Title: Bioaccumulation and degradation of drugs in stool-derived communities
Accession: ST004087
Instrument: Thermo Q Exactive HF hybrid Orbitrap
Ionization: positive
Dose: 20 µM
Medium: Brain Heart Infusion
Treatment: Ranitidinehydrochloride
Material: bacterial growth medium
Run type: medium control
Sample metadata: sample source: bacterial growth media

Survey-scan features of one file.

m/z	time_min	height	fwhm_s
220.108	2.19	3.8e5	5
379.198	2.19	3.5e5	3
223.144	2.19	3.4e5	3
213.123	2.19	3.9e6	3
207.088	2.19	3.6e6	2
455.262	2.19	2.9e6	2
229.064	2.19	2.8e6	3
303.106	2.19	2.8e6	2
225.087	2.19	1.2e6	2
548.258	2.19	1.2e6	2
378.166	2.19	1.1e6	3
210.160	2.19	1.0e6	3
355.161	2.19	9.3e5	2
618.362	2.19	8.1e5	2
321.145	2.19	7.0e5	2
351.203	2.19	6.8e5	2
99.301	2.19	6.4e5	2
181.072	2.19	6.2e5	2
210.135	2.19	6.2e5	2
240.123	2.19	6.0e5	4
419.190	2.19	5.9e5	2
349.176	2.19	5.9e5	2
172.956	2.19	5.4e5	3
99.303	2.19	4.7e5	2
282.182	2.19	4.5e5	5
519.293	2.19	4.5e5	2
62.036	2.19	4.4e5	3
442.266	2.19	3.9e5	2
317.171	2.19	3.9e5	2
115.087	2.20	3.3e6	2
185.129	2.20	2.3e6	2
153.054	2.20	2.0e6	2
258.109	2.20	1.7e6	2
376.160	2.20	1.6e6	2
88.076	2.20	1.4e6	2
181.097	2.20	1.3e6	4
461.334	2.20	1.3e6	2
271.165	2.20	1.3e6	2
236.176	2.20	1.2e6	2
268.104	2.20	1.1e6	3
547.297	2.20	9.8e5	2
428.251	2.20	9.6e5	3
302.171	2.20	7.3e5	3
358.209	2.20	7.3e5	2
259.129	2.20	7.1e5	5
441.223	2.20	6.8e5	5
228.135	2.20	6.1e5	2
350.208	2.20	6.0e5	3
170.092	2.20	5.9e5	2
210.111	2.20	5.8e5	5
182.081	2.20	5.3e5	7
123.055	2.20	4.8e5	12
135.030	2.20	4.8e5	2
526.773	2.20	4.6e5	1
415.219	2.20	4.2e5	6
588.307	2.20	3.8e5	2
264.244	2.20	3.7e5	2
304.166	2.21	4.5e6	2
251.114	2.21	3.2e6	2
404.133	2.21	2.1e6	2
239.139	2.21	1.6e6	3
209.129	2.21	1.2e6	6
240.171	2.21	1.2e6	2
140.082	2.21	9.9e5	2
335.146	2.21	8.7e5	2
258.134	2.21	8.2e5	3
185.092	2.21	5.9e5	2
199.108	2.21	5.5e5	3
236.059	2.21	5.0e5	3
250.118	2.21	4.9e5	3
190.108	2.21	3.9e5	4
183.077	2.21	3.9e5	3
274.140	2.21	3.8e5	2
689.435	2.21	2.2e6	4
358.143	2.21	2.0e6	5
235.075	2.21	1.8e6	2
604.346	2.21	1.4e6	2
429.235	2.21	9.3e5	2
484.313	2.21	7.8e5	2
279.668	2.21	6.2e5	2
232.129	2.21	5.5e5	3
132.572	2.21	4.2e5	2
189.123	2.21	4.1e5	4
344.182	2.22	2.7e6	2
345.221	2.22	1.6e6	3
225.124	2.22	1.2e6	5
317.182	2.22	1.1e6	2
203.129	2.22	1.0e6	2
232.168	2.22	7.4e5	4
291.134	2.22	4.2e5	2
219.098	2.22	4.0e5	4
303.211	2.22	4.0e5	3
653.340	2.22	3.9e5	2
171.077	2.22	3.5e5	4
338.182	2.23	2.0e6	3
233.103	2.23	2.0e6	2
419.232	2.23	1.8e6	2
279.099	2.23	1.2e6	4
193.097	2.23	6.3e5	3
162.076	2.23	6.1e5	3
228.123	2.23	5.6e5	2
711.070	2.23	2.4e6	3
249.614	2.23	2.1e6	3
329.150	2.23	1.2e6	3
474.235	2.23	9.1e5	2
498.221	2.23	6.0e5	2
226.118	2.23	4.4e5	2
444.057	2.23	3.8e5	2
713.067	2.24	3.4e6	2
343.188	2.24	2.8e6	2
63.539	2.24	2.2e6	2
717.061	2.24	1.5e6	2
709.073	2.24	1.4e6	2
338.050	2.24	5.8e5	2
719.058	2.24	5.4e5	2
334.140	2.24	5.4e5	3
340.048	2.24	5.2e5	2
499.057	2.24	4.7e5	1
136.076	2.24	3.6e5	5
132.066	2.25	2.9e6	2
202.082	2.25	2.6e6	2
160.108	2.25	2.4e6	3
247.108	2.25	2.3e6	2
146.081	2.25	1.5e6	3
185.056	2.25	1.2e6	2
169.061	2.25	3.3e5	2
375.191	2.25	1.3e6	2
336.192	2.25	1.2e6	3
253.030	2.25	1.2e6	2
157.108	2.25	1.1e6	3
213.087	2.25	1.0e6	2
332.128	2.25	7.2e5	2
194.129	2.25	5.5e5	2
288.156	2.25	5.1e5	3
167.118	2.25	4.5e5	2
249.124	2.25	4.5e5	2
273.192	2.26	1.8e6	2
287.172	2.26	1.5e6	3
199.072	2.26	1.4e6	3
84.912	2.26	1.2e6	3
490.276	2.26	1.2e6	4
159.124	2.26	1.1e6	2
256.129	2.26	7.4e5	2
237.134	2.26	7.1e5	2
223.107	2.26	6.1e5	2
257.150	2.26	5.8e5	5
371.193	2.26	5.7e5	2
130.050	2.26	5.3e5	6
427.207	2.26	5.3e5	3
496.276	2.26	4.5e5	3
338.135	2.26	3.7e5	2
261.127	2.26	3.4e5	2
229.064	2.27	4.5e6	2
141.102	2.27	3.8e6	2
260.143	2.27	3.4e6	2
216.098	2.27	3.3e6	4
227.139	2.27	2.8e6	3
196.097	2.27	1.8e6	2
63.790	2.27	1.2e6	1
297.139	2.27	9.4e5	1
712.415	2.27	7.1e5	2
235.144	2.27	6.7e5	2
321.156	2.27	6.0e5	2
334.179	2.27	4.8e5	2
380.218	2.27	4.0e5	3
368.218	2.27	3.8e5	4
84.081	2.27	2.8e6	2
477.238	2.27	1.7e6	3
269.126	2.27	1.3e6	2
189.113	2.27	9.3e5	2
601.335	2.27	9.2e5	1
417.217	2.27	6.2e5	4
201.124	2.27	5.9e5	2
489.271	2.27	4.3e5	3
114.893	2.28	1.3e6	3
167.058	2.28	1.1e6	1
215.139	2.28	1.1e6	2
96.310	2.28	9.4e5	2
515.194	2.28	8.0e5	2
96.312	2.28	7.0e5	2
268.202	2.28	5.4e5	1
112.896	2.28	4.8e6	3
210.129	2.28	4.1e6	2
146.060	2.28	3.4e6	2
91.055	2.28	3.2e6	2
144.081	2.28	2.7e6	2
159.092	2.28	2.4e6	2
166.687	2.28	2.0e6	2
165.489	2.28	2.0e6	2
206.095	2.28	1.9e6	2
553.334	2.28	1.9e6	7
121.078	2.28	1.4e6	2
207.113	2.28	1.4e6	2
132.081	2.28	1.4e6	2
331.143	2.28	1.1e6	3
370.174	2.28	1.1e6	4
166.691	2.28	8.9e5	2
192.096	2.28	7.8e5	2
240.145	2.28	6.7e5	2
130.065	2.29	3.0e6	2
484.044	2.29	3.0e6	2
664.191	2.29	2.5e6	2
499.199	2.29	2.2e6	3
190.086	2.29	1.9e6	2
145.108	2.29	1.6e6	3
591.290	2.29	1.5e6	5
315.931	2.29	1.5e6	2
315.182	2.29	1.4e6	2
77.039	2.29	1.3e6	2
447.031	2.29	1.3e6	1
545.118	2.29	1.1e6	2
93.070	2.29	7.8e5	2
121.065	2.29	6.7e5	2
356.939	2.29	5.9e5	2
272.161	2.29	4.8e5	3
102.047	2.29	4.5e5	2
457.196	2.30	3.0e6	2
282.049	2.30	2.9e6	3
528.995	2.30	2.8e6	2
244.093	2.30	1.8e6	2
353.138	2.30	1.2e6	2
112.051	2.30	1.2e6	2
146.165	2.30	1.1e6	6
317.928	2.30	8.9e5	2
60.499	2.30	8.4e5	2
60.500	2.30	7.3e5	2
359.229	2.30	6.5e5	3
409.921	2.30	3.4e6	2
206.886	2.30	2.6e6	2
124.923	2.30	1.8e6	2
404.135	2.30	1.6e6	3
114.092	2.30	1.6e6	3
437.216	2.30	1.4e6	4
201.089	2.30	1.3e6	2
117.102	2.30	1.1e6	2
79.990	2.30	6.9e5	3
131.118	2.31	4.4e6	2
290.847	2.31	4.3e6	3
433.245	2.31	2.9e6	3
411.049	2.31	2.7e6	2
100.076	2.31	1.9e6	3
471.201	2.31	1.9e6	2
252.046	2.31	1.8e6	3
302.150	2.31	1.5e6	3
301.095	2.31	1.4e6	5
292.845	2.31	1.2e6	3
331.117	2.31	1.2e6	3
602.366	2.31	1.2e6	2
394.209	2.31	8.6e5	3
249.127	2.31	8.3e5	3
375.937	2.32	3.9e6	2
377.064	2.32	3.1e6	2
293.973	2.32	1.7e6	2
465.175	2.32	1.6e6	2
459.898	2.32	1.3e6	2
345.184	2.32	1.1e6	2
403.149	2.32	7.3e5	2
427.219	2.32	2.2e6	2
132.528	2.32	2.1e6	2
87.094	2.32	1.9e6	2
461.026	2.32	1.5e6	2
377.935	2.32	9.9e5	2
294.228	2.32	8.8e5	2
75.032	2.32	6.5e5	2
293.113	2.32	4.6e5	2
265.112	2.33	3.6e6	3
173.129	2.33	2.4e6	3
399.260	2.33	1.9e6	7
195.160	2.33	1.8e6	2
558.313	2.33	5.6e5	3
209.128	2.34	3.0e6	2
524.308	2.34	2.1e6	4
242.161	2.34	2.1e6	2
431.232	2.34	1.3e6	4
469.188	2.34	8.9e5	3
264.111	2.34	7.8e5	2
305.066	2.34	1.7e6	3
332.218	2.34	1.4e6	3
548.307	2.34	8.8e5	3
359.229	2.34	8.1e5	3
391.208	2.34	7.1e5	2
81.017	2.34	4.3e5	2
235.119	2.34	4.0e5	3
295.165	2.35	2.4e6	3
300.042	2.35	1.7e6	2
550.793	2.35	1.6e6	2
196.097	2.35	1.6e6	2
618.259	2.35	1.6e6	2
360.192	2.35	1.3e6	2
230.152	2.35	1.2e6	3
327.143	2.35	6.9e5	2
607.382	2.35	6.9e5	2
569.770	2.35	6.5e5	2
445.211	2.35	6.0e5	2
330.166	2.36	3.8e6	5
203.223	2.36	3.8e6	2
711.863	2.36	9.3e5	2
384.189	2.36	8.6e5	2
88.113	2.36	6.1e5	3
114.066	2.36	5.9e5	4
585.253	2.36	4.8e5	2
144.102	2.37	3.4e6	2
182.081	2.37	2.8e6	2
631.346	2.37	1.6e6	2
160.097	2.37	1.5e6	2
233.044	2.37	1.5e6	2
588.351	2.37	1.4e6	2
239.114	2.37	1.1e6	2
397.185	2.37	6.7e5	2
626.307	2.37	6.2e5	2
404.158	2.37	5.5e5	2
104.107	2.37	5.4e5	3
333.122	2.37	5.2e5	2
141.001	2.37	5.2e5	2
138.091	2.37	3.9e6	2
315.148	2.37	3.8e6	2
360.132	2.37	3.6e6	2
356.158	2.37	2.1e6	2
461.261	2.37	2.1e6	3
212.139	2.37	1.8e6	2
368.122	2.37	1.5e6	2
270.156	2.37	1.5e6	3
183.149	2.37	1.2e6	2
689.435	2.37	9.6e5	2
204.123	2.37	8.9e5	1
286.140	2.37	8.9e5	4
751.366	2.37	7.3e5	1
313.128	2.38	4.1e6	2
838.445	2.38	3.7e6	2
226.620	2.38	3.6e6	2
320.164	2.38	3.0e6	2
318.202	2.38	2.3e6	4
270.091	2.38	1.9e6	2
547.297	2.38	1.3e6	2
539.319	2.38	1.1e6	2
479.298	2.38	1.1e6	2
366.202	2.38	8.0e5	3
258.124	2.38	6.4e5	2
329.182	2.38	4.8e6	2
275.171	2.38	3.5e6	1
326.208	2.38	3.2e6	4
346.234	2.38	2.3e6	3
617.329	2.38	2.2e6	2
104.071	2.38	1.6e6	3
221.092	2.38	1.3e6	2
553.298	2.39	3.2e6	3
443.286	2.39	2.6e6	3
821.439	2.39	2.3e6	3
249.127	2.40	3.8e6	3
257.147	2.40	3.4e6	2
198.124	2.40	9.7e5	4
118.449	2.40	4.5e6	2
117.725	2.40	4.1e6	2
462.304	2.40	3.7e6	2
236.162	2.40	2.3e6	2
140.068	2.41	2.3e6	3
635.340	2.42	3.7e6	3
70.066	2.42	3.3e6	3
97.076	2.42	2.1e6	2
527.320	2.42	1.2e6	4
62.061	2.42	3.8e6	2
326.148	2.42	3.5e6	3
292.166	2.42	3.5e6	2
673.296	2.42	2.3e6	3
300.192	2.42	2.2e6	2
614.306	2.42	1.7e6	4
392.229	2.42	1.4e6	2
159.077	2.42	1.2e6	2
208.181	2.43	4.0e6	2
600.247	2.43	2.4e6	2
243.109	2.43	2.1e6	4
805.392	2.43	2.1e6	2
399.261	2.43	8.5e5	2
231.170	2.43	7.6e5	4
747.338	2.44	3.4e6	2
276.134	2.44	2.9e6	2
224.139	2.44	2.4e6	2
518.265	2.44	2.3e6	2
320.162	2.44	1.7e6	2
510.329	2.44	1.5e6	2
486.292	2.44	1.3e6	2
389.240	2.44	1.2e6	2
383.229	2.44	1.1e6	2
876.400	2.44	1.0e6	2
736.430	2.44	1.0e6	2
380.193	2.44	9.6e5	1
148.043	2.44	9.1e5	2
371.229	2.44	8.1e5	2
89.071	2.44	5.6e5	2
74.024	2.44	5.0e5	2
274.140	2.44	3.8e5	2
151.058	2.44	4.0e6	2
417.213	2.44	2.4e6	3
242.114	2.44	2.2e6	2
254.161	2.44	1.6e6	2
141.082	2.44	1.6e6	2
87.027	2.44	1.6e6	2
450.245	2.44	1.5e6	2
373.245	2.44	1.4e6	4
61.011	2.44	1.4e6	3
